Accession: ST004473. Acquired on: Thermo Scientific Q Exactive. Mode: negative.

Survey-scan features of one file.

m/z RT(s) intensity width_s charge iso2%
254.959 976 5.2e4 40 - -
96.939 977 2.5e5 15 - -
80.963 977 5.0e4 63 - -
145.070 979 3.9e4 62 - -
216.928 979 4.2e5 47 - -
292.924 979 1.0e5 33 - -
434.864 979 4.5e4 30 - -
294.906 980 4.5e4 51 - -
95.010 981 7.7e4 4 - -
141.070 981 5.6e4 4 - -
396.854 981 5.1e4 46 - -
197.895 982 1.3e5 38 - -
356.862 982 7.9e4 41 - -
116.035 982 5.1e4 5 - -
454.839 982 4.3e4 38 - -
96.939 982 2.5e5 5 - -
159.965 982 1.4e5 46 - -
156.998 982 1.1e5 10 - -
94.951 984 6.3e4 5 - -
78.937 984 6.1e4 5 - -
194.937 985 6.2e4 38 - -
141.070 985 5.9e4 8 - -
158.925 985 4.7e4 41 - -
97.000 985 2.5e5 9 - -
78.981 986 8.7e4 12 - -
95.010 986 9.7e4 8 - -
155.063 986 4.1e4 21 - -
130.135 986 4.1e4 15 - -
77.015 987 1.7e5 45 - -
276.895 987 9.7e4 49 - -
334.880 987 7.5e4 36 - -
275.872 987 5.1e4 38 - -
176.936 988 3.5e5 42 - -
352.850 988 9.4e4 36 - -
200.943 988 5.4e4 46 - -
278.950 988 4.7e4 38 - -
314.880 988 2.1e5 36 - -
96.939 989 2.5e5 13 - -
86.000 989 2.4e5 115 - -
156.936 989 4.7e4 40 - -
140.963 990 5.9e4 13 - -
78.936 990 8.4e4 13 - -
358.887 992 4.8e4 40 - -
98.974 993 1.5e5 62 - -
94.951 993 1.1e5 10 - -
99.009 993 4.5e4 86 - -
236.903 994 1.9e5 38 - -
330.902 994 1.4e5 36 - -
198.983 994 7.4e4 46 - -
274.872 994 3.2e5 38 - -
97.000 994 1.1e5 7 - -
95.976 994 8.8e4 42 - -
98.956 994 5.6e4 41 - -
278.921 994 4.0e4 35 - -
176.944 997 4.4e4 41 - -
96.939 997 2.3e5 2 - -
94.951 997 1.0e5 2 - -
154.940 997 4.4e4 15 - -
312.891 999 1.3e5 38 - -
116.035 999 5.6e4 18 - -
348.912 999 7.9e4 36 - -
270.925 999 5.4e4 29 - -
253.924 999 4.1e4 38 - -
96.939 1000 1.9e5 5 - -
236.992 1000 4.5e4 217 - -
168.980 1000 4.3e4 52 - -
234.914 1000 3.8e5 38 - -
140.964 1000 4.8e4 4 - -
175.946 1001 7.7e4 42 - -
97.000 1002 2.3e5 14 - -
78.981 1002 7.7e4 18 - -
155.063 1002 4.8e4 29 - -
130.135 1002 3.9e4 18 - -
252.924 1003 4.3e5 42 - -
192.911 1003 1.5e5 45 - -
350.861 1003 1.1e5 34 1 -
196.902 1003 7.4e4 31 - -
121.014 1003 5.8e4 66 - -
96.939 1004 1.9e5 8 - -
94.951 1004 9.5e4 7 - -
78.936 1004 6.3e4 7 - -
116.035 1004 5.5e4 25 - -
140.963 1004 5.2e4 7 - -
274.880 1004 4.7e4 39 - -
270.889 1004 4.0e4 26 - -
273.883 1005 1.7e5 36 1 -
196.904 1005 4.6e4 30 - -
155.065 1005 4.0e4 20 - -
314.930 1006 4.7e4 45 - -
91.030 1008 4.7e4 12 - -
122.025 1008 3.8e4 34 - -
95.010 1008 1.2e5 16 - -
157.053 1008 4.1e4 4 - -
157.976 1009 3.9e4 12 - -
313.931 1010 7.3e4 10 - -
278.001 1010 5.6e4 15 - -
96.939 1011 2.0e5 4 - -
78.936 1011 6.7e4 15 - -
99.047 1011 7.7e4 265 - -
146.966 1012 3.4e5 5 - -
